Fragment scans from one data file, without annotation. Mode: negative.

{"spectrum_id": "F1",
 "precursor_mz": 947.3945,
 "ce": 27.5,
 "peak_mz": [441.1220,79.9573,361.1654,165.0556,442.1253,121.0295,122.0374,346.1416],
 "rel": [100,30,28,10,7,5,5,5]}

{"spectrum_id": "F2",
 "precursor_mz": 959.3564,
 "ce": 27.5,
 "peak_mz": [441.1219,79.9573,361.1652,165.0556,442.1254,121.0295,122.0373,346.1420],
 "rel": [100,32,31,12,6,6,5,5]}

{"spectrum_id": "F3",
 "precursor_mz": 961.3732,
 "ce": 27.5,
 "peak_mz": [441.1223,79.9574,361.1655,165.0556,121.0295,442.1255,122.0374,346.1423],
 "rel": [100,32,29,11,6,6,5,5]}

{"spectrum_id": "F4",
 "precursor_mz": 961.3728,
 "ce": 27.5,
 "peak_mz": [441.1219,79.9573,361.1653,165.0555,442.1249,121.0295,346.1418,122.0375],
 "rel": [100,30,29,11,8,5,5,4]}

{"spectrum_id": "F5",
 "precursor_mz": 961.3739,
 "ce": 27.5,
 "peak_mz": [439.1064,329.1391,314.1157,269.0817,341.1390,311.0923,326.1155,79.9574,299.0921,440.1096],
 "rel": [100,40,18,15,15,12,11,10,10,7]}

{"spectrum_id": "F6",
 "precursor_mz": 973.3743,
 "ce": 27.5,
 "peak_mz": [439.1064,329.1392,314.1157,341.1391,269.0816,311.0924,326.1156,79.9574,299.0923,440.1096],
 "rel": [100,40,17,15,15,13,11,10,9,6]}

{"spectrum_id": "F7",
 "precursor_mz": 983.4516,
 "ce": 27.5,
 "peak_mz": [96.9600,79.9573],
 "rel": [100,5]}

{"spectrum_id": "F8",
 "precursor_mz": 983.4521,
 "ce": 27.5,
 "peak_mz": [96.9601,79.9573],
 "rel": [100,5]}

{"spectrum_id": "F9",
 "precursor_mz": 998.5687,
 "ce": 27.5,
 "peak_mz": [278.2197,187.0155,368.3698,396.4300,80.9650,349.9875,458.9218,311.1706],
 "rel": [100,85,73,72,68,65,63,63]}

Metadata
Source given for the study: Camellia sinensis
Instrument: Q Exactive
Project: Reference metabolome of Camellia sinensis, several tissues, redundant spectra removed
